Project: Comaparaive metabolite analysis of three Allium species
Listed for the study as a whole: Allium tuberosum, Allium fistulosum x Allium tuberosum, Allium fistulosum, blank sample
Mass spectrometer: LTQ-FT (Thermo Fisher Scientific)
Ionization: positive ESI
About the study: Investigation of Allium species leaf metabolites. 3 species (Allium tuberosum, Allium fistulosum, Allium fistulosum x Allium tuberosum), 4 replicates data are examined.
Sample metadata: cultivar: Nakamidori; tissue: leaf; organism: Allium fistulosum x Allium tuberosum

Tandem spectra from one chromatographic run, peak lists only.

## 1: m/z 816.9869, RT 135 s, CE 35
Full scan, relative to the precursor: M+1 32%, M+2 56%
m=242.052 h=10
m=244.163 h=5
m=259.933 h=3
m=342.001 h=3
m=344.008 h=10
m=345.048 h=3
m=345.970 h=19
m=347.011 h=3
m=347.977 h=7
m=437.969 h=31
m=439.097 h=15
m=439.989 h=100
m=441.029 h=29
m=441.972 h=55
m=442.994 h=4
m=457.065 h=3
m=457.779 h=4
m=458.809 h=2
m=532.017 h=5
m=533.155 h=3
m=533.981 h=15
m=534.966 h=3
m=535.943 h=7
m=619.124 h=4
m=620.059 h=2
m=621.147 h=3
m=722.753 h=2

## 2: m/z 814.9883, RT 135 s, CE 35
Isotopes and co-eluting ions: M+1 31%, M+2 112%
m=242.123 h=10
m=244.010 h=2
m=343.935 h=15
m=345.159 h=2
m=345.995 h=14
m=437.976 h=81
m=438.991 h=17
m=439.939 h=100
m=441.014 h=5
m=455.512 h=7
m=457.352 h=4
m=532.049 h=12
m=533.026 h=3
m=534.009 h=15
m=617.093 h=5
m=619.067 h=6
m=720.887 h=3

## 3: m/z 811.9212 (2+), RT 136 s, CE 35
m=308.281 h=3
m=438.061 h=2
m=456.145 h=3
m=538.336 h=3
m=666.291 h=17
m=667.008 h=6
m=671.586 h=4
m=680.222 h=54
m=680.984 h=31
m=682.075 h=3
m=722.833 h=14
m=723.517 h=5
m=728.109 h=6
m=728.764 h=3
m=736.792 h=100
m=737.508 h=56
m=780.264 h=3
m=788.553 h=31
m=789.633 h=4
m=793.789 h=11
m=794.619 h=4
m=802.312 h=10
m=994.480 h=2
m=995.516 h=5
m=1065.599 h=4
m=1066.498 h=9
m=1067.539 h=5
m=1164.779 h=13
m=1165.626 h=19
m=1166.617 h=10
m=1167.656 h=2
m=1221.618 h=3
m=1222.497 h=9
m=1223.632 h=6

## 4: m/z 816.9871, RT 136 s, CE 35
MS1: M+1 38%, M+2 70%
m=242.099 h=7
m=244.091 h=7
m=344.043 h=7
m=345.039 h=4
m=345.997 h=18
m=347.998 h=7
m=437.940 h=31
m=439.125 h=22
m=439.987 h=100
m=440.997 h=26
m=442.009 h=50
m=443.086 h=3
m=456.081 h=3
m=459.421 h=4
m=531.962 h=5
m=533.958 h=13
m=534.990 h=6
m=536.047 h=8
m=618.862 h=6
m=620.128 h=3
m=621.072 h=3
m=723.019 h=3

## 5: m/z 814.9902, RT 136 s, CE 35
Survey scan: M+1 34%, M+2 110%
m=241.970 h=8
m=244.073 h=4
m=342.023 h=3
m=344.013 h=13
m=345.230 h=3
m=346.016 h=15
m=437.992 h=78
m=439.002 h=17
m=439.996 h=100
m=441.080 h=5
m=455.444 h=5
m=456.499 h=2
m=457.205 h=3
m=531.912 h=10
m=532.996 h=4
m=533.998 h=14
m=617.167 h=6
m=618.414 h=3
m=619.223 h=5
m=720.840 h=2

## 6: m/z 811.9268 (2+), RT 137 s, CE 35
m=308.134 h=3
m=666.211 h=13
m=667.019 h=4
m=680.298 h=49
m=681.114 h=14
m=722.791 h=10
m=723.547 h=6
m=728.045 h=7
m=736.778 h=100
m=737.566 h=44
m=788.504 h=24
m=789.518 h=5
m=793.681 h=11
m=802.195 h=9
m=994.533 h=2
m=995.535 h=5
m=996.500 h=2
m=1065.520 h=4
m=1066.543 h=8
m=1067.500 h=2
m=1164.576 h=7
m=1165.538 h=17
m=1166.534 h=8
m=1221.728 h=4
m=1222.594 h=8
m=1223.577 h=3

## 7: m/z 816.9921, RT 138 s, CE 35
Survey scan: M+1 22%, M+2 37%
m=242.090 h=9
m=243.171 h=2
m=244.087 h=4
m=343.983 h=12
m=345.095 h=3
m=345.970 h=20
m=347.988 h=8
m=437.971 h=31
m=438.979 h=22
m=439.941 h=100
m=441.092 h=23
m=441.967 h=51
m=442.971 h=3
m=455.356 h=2
m=456.371 h=3
m=457.066 h=3
m=457.686 h=3
m=459.743 h=2
m=532.000 h=5
m=533.082 h=3
m=534.065 h=12
m=534.961 h=5
m=535.962 h=8
m=619.017 h=4
m=621.073 h=3

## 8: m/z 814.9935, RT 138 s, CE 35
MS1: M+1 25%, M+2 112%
m=241.956 h=8
m=244.128 h=4
m=341.961 h=4
m=343.995 h=14
m=344.932 h=2
m=346.018 h=15
m=437.981 h=84
m=439.003 h=20
m=439.936 h=100
m=440.942 h=7
m=455.396 h=4
m=457.490 h=7
m=532.003 h=13
m=533.009 h=3
m=533.999 h=12
m=617.128 h=3
m=618.886 h=9
m=720.825 h=3

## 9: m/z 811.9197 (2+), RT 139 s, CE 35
m=308.195 h=3
m=666.218 h=12
m=667.084 h=5
m=671.367 h=3
m=680.237 h=56
m=681.027 h=21
m=722.538 h=6
m=723.169 h=17
m=728.181 h=8
m=736.713 h=100
m=737.502 h=52
m=788.359 h=17
m=789.070 h=13
m=793.802 h=12
m=794.750 h=5
m=802.120 h=12
m=994.536 h=3
m=995.568 h=3
m=1065.471 h=4
m=1066.492 h=9
m=1067.512 h=3
m=1164.603 h=10
m=1165.583 h=19
m=1166.607 h=7
m=1167.602 h=2
m=1221.470 h=2
m=1222.567 h=8
m=1223.522 h=5

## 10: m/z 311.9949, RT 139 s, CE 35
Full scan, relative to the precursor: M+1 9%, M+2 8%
m=176.941 h=5
m=179.076 h=3
m=204.009 h=20
m=206.092 h=9
m=208.038 h=3
m=209.058 h=2
m=210.023 h=5
m=211.076 h=7
m=227.028 h=2
m=242.025 h=3
m=246.023 h=63
m=247.036 h=12
m=248.089 h=32
m=249.037 h=5
m=269.905 h=53
m=283.210 h=15
m=284.024 h=100

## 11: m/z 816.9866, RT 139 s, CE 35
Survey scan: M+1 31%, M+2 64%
m=242.075 h=7
m=244.079 h=4
m=344.000 h=9
m=345.217 h=4
m=346.088 h=16
m=347.035 h=3
m=348.087 h=8
m=437.975 h=34
m=439.014 h=18
m=439.923 h=100
m=440.937 h=20
m=441.944 h=40
m=442.970 h=3
m=455.530 h=3
m=456.500 h=3
m=532.056 h=4
m=533.047 h=4
m=533.999 h=17
m=535.005 h=4
m=535.966 h=5
m=618.537 h=3
m=619.222 h=4
m=620.185 h=3
m=621.040 h=2
m=722.905 h=3

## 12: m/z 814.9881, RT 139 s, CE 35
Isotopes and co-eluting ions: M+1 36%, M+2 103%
m=242.044 h=8
m=244.127 h=4
m=342.028 h=3
m=343.408 h=3
m=344.050 h=16
m=346.029 h=16
m=437.993 h=73
m=439.090 h=21
m=440.049 h=100
m=441.035 h=4
m=455.515 h=4
m=456.876 h=3
m=532.057 h=10
m=532.949 h=2
m=534.034 h=11
m=617.092 h=3
m=618.388 h=2
m=619.139 h=5

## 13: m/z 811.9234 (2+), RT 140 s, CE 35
m=439.226 h=3
m=666.252 h=11
m=666.948 h=4
m=680.240 h=51
m=681.093 h=18
m=722.870 h=11
m=723.551 h=5
m=728.127 h=6
m=736.784 h=100
m=737.411 h=34
m=738.069 h=9
m=788.311 h=16
m=789.054 h=11
m=793.765 h=10
m=794.595 h=3
m=802.242 h=9
m=994.438 h=3
m=995.439 h=3
m=1065.585 h=5
m=1066.460 h=7
m=1067.393 h=3
m=1164.530 h=7
m=1165.542 h=18
m=1166.515 h=8
m=1221.648 h=4
m=1222.630 h=7
m=1223.679 h=3

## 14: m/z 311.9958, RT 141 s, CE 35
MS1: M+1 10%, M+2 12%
m=177.042 h=5
m=179.053 h=2
m=204.044 h=16
m=206.047 h=10
m=208.084 h=2
m=209.066 h=4
m=210.093 h=4
m=211.091 h=7
m=227.110 h=2
m=242.036 h=3
m=246.038 h=59
m=247.117 h=11
m=248.065 h=28
m=249.005 h=4
m=269.948 h=54
m=283.012 h=6
m=284.013 h=100

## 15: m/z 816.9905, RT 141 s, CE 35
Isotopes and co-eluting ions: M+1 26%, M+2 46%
m=242.138 h=6
m=244.045 h=6
m=344.027 h=6
m=345.295 h=3
m=346.075 h=17
m=348.031 h=8
m=437.923 h=32
m=439.054 h=16
m=439.935 h=100
m=441.104 h=28
m=442.034 h=48
m=443.113 h=4
m=455.866 h=3
m=532.076 h=3
m=533.389 h=6
m=534.033 h=9
m=534.965 h=4
m=535.958 h=6
m=618.411 h=2
m=619.112 h=7
m=619.948 h=3
m=621.158 h=3

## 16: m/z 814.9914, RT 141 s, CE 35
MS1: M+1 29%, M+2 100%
m=242.105 h=8
m=341.944 h=5
m=344.092 h=18
m=346.086 h=16
m=437.946 h=85
m=439.118 h=23
m=439.954 h=100
m=440.997 h=5
m=455.436 h=6
m=456.718 h=3
m=457.547 h=5
m=531.971 h=10
m=532.948 h=3
m=533.963 h=15
m=617.093 h=4
m=619.120 h=8
m=721.110 h=2

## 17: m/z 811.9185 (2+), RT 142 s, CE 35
m=308.167 h=2
m=666.234 h=13
m=666.974 h=5
m=680.240 h=45
m=681.018 h=18
m=722.843 h=13
m=723.515 h=5
m=728.248 h=7
m=729.031 h=3
m=736.840 h=100
m=737.639 h=38
m=788.529 h=23
m=789.472 h=5
m=793.710 h=10
m=794.554 h=3
m=802.315 h=11
m=995.468 h=4
m=1065.505 h=6
m=1066.477 h=8
m=1164.478 h=8
m=1165.516 h=18
m=1166.528 h=5
m=1221.663 h=3
m=1222.646 h=7
m=1223.660 h=3

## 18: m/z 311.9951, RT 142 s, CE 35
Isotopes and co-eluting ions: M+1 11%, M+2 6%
m=176.923 h=7
m=179.053 h=3
m=204.018 h=19
m=206.041 h=8
m=209.139 h=3
m=210.087 h=6
m=211.191 h=6
m=226.920 h=3
m=246.035 h=59
m=247.042 h=9
m=248.006 h=31
m=249.002 h=4
m=269.944 h=45
m=283.946 h=100

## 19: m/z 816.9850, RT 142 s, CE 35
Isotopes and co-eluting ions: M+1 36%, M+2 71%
m=242.053 h=6
m=244.033 h=4
m=343.958 h=8
m=344.927 h=2
m=345.955 h=13
m=347.013 h=2
m=348.034 h=7
m=437.989 h=28
m=439.113 h=12
m=439.982 h=100
m=441.009 h=18
m=441.969 h=46
m=457.485 h=4
m=531.978 h=2
m=533.134 h=2
m=534.043 h=15
m=535.078 h=4
m=536.039 h=7
m=619.140 h=5
m=620.030 h=2
m=621.110 h=4

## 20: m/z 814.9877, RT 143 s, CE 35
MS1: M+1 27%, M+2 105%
m=242.113 h=9
m=244.106 h=3
m=341.955 h=3
m=344.079 h=18
m=345.091 h=2
m=346.043 h=11
m=437.944 h=81
m=439.064 h=24
m=439.961 h=100
m=441.041 h=7
m=455.147 h=5
m=456.836 h=4
m=457.680 h=7
m=531.960 h=13
m=532.954 h=4
m=533.995 h=14
m=534.907 h=2
m=617.014 h=6
m=618.294 h=3
m=619.214 h=6
m=720.922 h=2

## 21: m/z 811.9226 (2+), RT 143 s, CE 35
m=308.170 h=2
m=666.257 h=9
m=667.081 h=4
m=679.885 h=9
m=680.541 h=39
m=681.557 h=4
m=722.786 h=9
m=723.526 h=4
m=727.864 h=3
m=736.928 h=100
m=737.898 h=7
m=788.567 h=18
m=793.388 h=5
m=794.100 h=7
m=802.219 h=7
m=995.493 h=3
m=1065.479 h=3
m=1066.461 h=7
m=1067.546 h=2
m=1164.556 h=6
m=1165.569 h=13
m=1166.544 h=5
m=1221.487 h=2
m=1222.559 h=5
m=1223.601 h=3

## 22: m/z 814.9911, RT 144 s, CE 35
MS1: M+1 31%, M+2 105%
m=242.080 h=10
m=244.128 h=2
m=343.998 h=13
m=346.052 h=14
m=437.914 h=72
m=439.001 h=13
m=440.035 h=100
m=441.074 h=7
m=454.776 h=2
m=455.720 h=4
m=456.814 h=3
m=457.708 h=2
m=531.970 h=12
m=533.821 h=18
m=617.186 h=5
m=619.177 h=7

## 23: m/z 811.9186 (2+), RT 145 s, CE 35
m=665.995 h=5
m=666.632 h=10
m=680.270 h=43
m=681.028 h=18
m=722.977 h=15
m=727.989 h=4
m=736.833 h=100
m=737.696 h=36
m=788.381 h=16
m=789.094 h=9
m=793.070 h=3
m=793.717 h=11
m=794.577 h=3
m=802.258 h=8
m=995.471 h=4
m=1065.639 h=5
m=1066.552 h=7
m=1067.512 h=3
m=1164.595 h=8
m=1165.591 h=18
m=1166.525 h=6
m=1222.580 h=8
m=1223.616 h=3

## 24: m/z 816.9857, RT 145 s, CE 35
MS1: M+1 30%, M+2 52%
m=242.161 h=9
m=244.095 h=4
m=344.006 h=5
m=345.021 h=3
m=345.915 h=13
m=346.988 h=3
m=347.990 h=8
m=437.987 h=30
m=439.005 h=13
m=440.006 h=100
m=440.969 h=19
m=441.995 h=52
m=442.986 h=2
m=456.144 h=3
m=457.078 h=3
m=457.767 h=3
m=531.944 h=5
m=534.027 h=18
m=535.109 h=5
m=536.093 h=7
m=616.997 h=2
m=619.111 h=7
m=620.144 h=4

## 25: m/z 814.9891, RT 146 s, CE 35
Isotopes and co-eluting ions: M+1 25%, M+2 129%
m=242.103 h=10
m=341.937 h=3
m=343.924 h=14
m=344.958 h=2
m=346.014 h=14
m=437.899 h=86
m=439.098 h=18
m=440.003 h=100
m=441.101 h=4
m=455.391 h=6
m=456.889 h=3
m=531.981 h=11
m=533.166 h=5
m=534.068 h=12
m=617.168 h=5
m=618.110 h=3
m=619.214 h=8
m=720.932 h=3

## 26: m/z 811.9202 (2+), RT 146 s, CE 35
m=665.837 h=2
m=666.507 h=7
m=680.272 h=41
m=681.014 h=15
m=722.803 h=8
m=723.594 h=4
m=728.408 h=3
m=736.947 h=100
m=738.016 h=5
m=788.363 h=12
m=789.020 h=7
m=793.638 h=7
m=794.554 h=3
m=802.159 h=5
m=995.477 h=3
m=1065.510 h=3
m=1066.469 h=5
m=1067.503 h=2
m=1164.688 h=7
m=1165.547 h=12
m=1166.538 h=5
m=1221.784 h=2
m=1222.644 h=5
m=1223.515 h=2

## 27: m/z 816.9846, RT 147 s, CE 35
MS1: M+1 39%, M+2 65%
m=241.996 h=7
m=244.107 h=4
m=343.936 h=9
m=346.025 h=17
m=346.986 h=4
m=348.010 h=5
m=437.917 h=30
m=439.090 h=16
m=439.994 h=100
m=441.011 h=27
m=441.984 h=41
m=443.101 h=2
m=455.752 h=2
m=456.848 h=4
m=457.656 h=4
m=458.751 h=4
m=459.760 h=2
m=531.999 h=5
m=532.985 h=2
m=534.003 h=13
m=534.925 h=3
m=535.926 h=6
m=617.140 h=3
m=619.177 h=5
m=621.065 h=5
m=721.935 h=2

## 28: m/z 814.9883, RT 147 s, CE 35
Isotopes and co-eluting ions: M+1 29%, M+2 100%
m=242.075 h=11
m=244.138 h=4
m=341.964 h=3
m=344.010 h=19
m=345.207 h=2
m=346.018 h=17
m=437.978 h=76
m=438.977 h=21
m=439.968 h=100
m=441.048 h=6
m=455.173 h=4
m=456.103 h=4
m=457.443 h=7
m=531.973 h=12
m=533.739 h=16
m=617.074 h=5
m=618.079 h=2
m=619.213 h=8
m=720.492 h=3

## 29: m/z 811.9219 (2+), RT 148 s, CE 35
m=308.217 h=2
m=456.255 h=2
m=666.261 h=12
m=667.051 h=6
m=679.878 h=12
m=680.535 h=55
m=681.536 h=6
m=722.922 h=14
m=723.664 h=5
m=728.228 h=6
m=729.091 h=3
m=736.768 h=100
m=737.559 h=49
m=788.593 h=26
m=789.686 h=3
m=793.349 h=5
m=794.037 h=8
m=802.165 h=8
m=994.626 h=3
m=995.512 h=5
m=1065.460 h=5
m=1066.512 h=9
m=1067.484 h=2
m=1164.549 h=9
m=1165.539 h=20
m=1166.552 h=8
m=1167.553 h=2
m=1221.582 h=3
m=1222.591 h=9
m=1223.631 h=3

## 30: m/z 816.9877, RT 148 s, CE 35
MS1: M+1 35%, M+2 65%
m=242.072 h=4
m=244.190 h=5
m=343.977 h=6
m=345.033 h=2
m=345.924 h=17
m=348.087 h=6
m=404.118 h=3
m=438.014 h=23
m=439.068 h=15
m=439.997 h=100
m=441.008 h=20
m=441.957 h=32
m=442.903 h=4
m=455.507 h=2
m=457.433 h=4
m=459.272 h=4
m=531.981 h=3
m=534.014 h=12
m=535.179 h=4
m=536.035 h=6
m=618.507 h=3
m=619.225 h=4
m=621.060 h=2

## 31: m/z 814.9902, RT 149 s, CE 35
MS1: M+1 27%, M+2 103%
m=242.080 h=9
m=243.948 h=3
m=341.952 h=3
m=344.019 h=13
m=344.919 h=2
m=346.052 h=13
m=437.963 h=84
m=439.001 h=18
m=439.982 h=100
m=440.978 h=8
m=455.300 h=7
m=456.496 h=3
m=457.421 h=8
m=531.892 h=9
m=532.896 h=2
m=534.014 h=18
m=617.065 h=3
m=619.073 h=5
m=720.897 h=4

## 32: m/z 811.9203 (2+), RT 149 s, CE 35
m=666.265 h=10
m=667.047 h=2
m=680.231 h=35
m=681.027 h=18
m=722.790 h=11
m=723.659 h=3
m=728.109 h=4
m=736.977 h=100
m=737.969 h=10
m=788.402 h=14
m=789.055 h=7
m=793.719 h=8
m=794.693 h=2
m=802.245 h=7
m=995.475 h=2
m=1065.467 h=3
m=1066.498 h=5
m=1164.568 h=6
m=1165.516 h=12
m=1166.563 h=6
m=1222.562 h=4
m=1223.563 h=2

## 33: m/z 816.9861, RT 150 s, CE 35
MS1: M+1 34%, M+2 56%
m=242.104 h=6
m=244.126 h=4
m=259.960 h=2
m=344.028 h=10
m=345.945 h=20
m=347.015 h=4
m=347.994 h=8
m=437.967 h=30
m=439.000 h=10
m=440.000 h=100
m=440.960 h=21
m=442.079 h=54
m=457.274 h=7
m=459.664 h=3
m=531.925 h=4
m=533.138 h=3
m=533.961 h=14
m=535.110 h=2
m=536.022 h=7
m=619.101 h=6
m=620.199 h=3
m=621.189 h=5
m=722.866 h=3

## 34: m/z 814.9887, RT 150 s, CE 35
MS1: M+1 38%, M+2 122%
m=242.013 h=11
m=244.128 h=3
m=259.962 h=2
m=341.862 h=2
m=344.034 h=14
m=346.053 h=14
m=437.928 h=76
m=438.938 h=14
m=439.991 h=100
m=440.904 h=8
m=455.537 h=3
m=457.019 h=4
m=457.758 h=5
m=532.027 h=13
m=533.197 h=3
m=534.062 h=15
m=617.146 h=3
m=619.051 h=9
m=721.049 h=2

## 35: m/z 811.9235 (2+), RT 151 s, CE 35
m=308.258 h=2
m=666.306 h=11
m=667.078 h=3
m=671.549 h=2
m=680.255 h=48
m=681.014 h=19
m=723.055 h=13
m=728.546 h=2
m=736.430 h=17
m=737.048 h=100
m=737.956 h=9
m=788.367 h=14
m=789.064 h=9
m=793.645 h=9
m=794.554 h=4
m=802.244 h=9
m=994.422 h=2
m=995.469 h=3
m=1065.573 h=4
m=1066.500 h=6
m=1067.524 h=2
m=1164.483 h=6
m=1165.497 h=18
m=1166.529 h=6
m=1221.672 h=3
m=1222.555 h=7
m=1223.546 h=3

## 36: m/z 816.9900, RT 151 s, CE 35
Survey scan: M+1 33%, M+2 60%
m=242.194 h=9
m=244.029 h=5
m=259.907 h=3
m=342.045 h=2
m=343.996 h=10
m=344.930 h=2
m=345.942 h=15
m=346.962 h=2
m=347.894 h=8
m=437.992 h=34
m=439.206 h=18
m=440.025 h=100
m=441.054 h=23
m=441.983 h=50
m=443.038 h=3
m=456.732 h=3
m=457.369 h=4
m=458.015 h=3
m=459.529 h=4
m=531.853 h=3
m=532.871 h=3
m=533.940 h=17
m=535.070 h=5
m=535.946 h=7
m=619.098 h=4
m=620.143 h=3

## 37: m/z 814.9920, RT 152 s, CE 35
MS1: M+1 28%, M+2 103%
m=242.114 h=8
m=243.965 h=2
m=342.050 h=5
m=344.008 h=13
m=344.997 h=2
m=345.939 h=15
m=437.984 h=78
m=439.018 h=20
m=440.002 h=100
m=440.937 h=6
m=455.445 h=4
m=456.802 h=4
m=457.658 h=5
m=531.979 h=11
m=532.945 h=3
m=534.006 h=12
m=617.102 h=5
m=619.153 h=6
m=720.940 h=4

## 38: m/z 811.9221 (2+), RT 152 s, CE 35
m=665.872 h=3
m=666.566 h=11
m=680.019 h=14
m=680.712 h=34
m=722.809 h=12
m=723.636 h=3
m=736.963 h=100
m=737.991 h=11
m=788.609 h=21
m=789.548 h=2
m=793.765 h=8
m=794.518 h=2
m=802.228 h=9
m=995.547 h=3
m=1065.740 h=3
m=1066.576 h=4
m=1067.590 h=2
m=1164.552 h=6
m=1165.564 h=14
m=1166.537 h=6
m=1221.516 h=3
m=1222.542 h=6
m=1223.673 h=2

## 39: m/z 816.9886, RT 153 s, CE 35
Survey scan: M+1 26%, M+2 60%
m=242.106 h=8
m=244.089 h=5
m=343.953 h=9
m=346.036 h=16
m=348.017 h=7
m=437.998 h=30
m=439.109 h=10
m=440.047 h=100
m=441.015 h=18
m=442.059 h=49
m=443.019 h=3
m=456.677 h=2
m=457.712 h=7
m=532.060 h=3
m=533.072 h=3
m=534.073 h=15
m=535.108 h=5
m=536.016 h=7
m=619.099 h=6
m=621.151 h=2
m=722.812 h=3

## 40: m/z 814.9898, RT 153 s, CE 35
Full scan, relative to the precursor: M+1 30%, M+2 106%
m=242.036 h=14
m=244.091 h=3
m=342.027 h=2
m=343.955 h=18
m=345.183 h=3
m=346.054 h=17
m=437.945 h=99
m=439.034 h=26
m=439.979 h=100
m=441.025 h=7
m=454.800 h=2
m=455.558 h=6
m=457.459 h=4
m=531.999 h=12
m=532.909 h=3
m=533.933 h=17
m=617.017 h=5
m=618.368 h=4
m=619.135 h=6
m=720.967 h=4
m=797.438 h=4
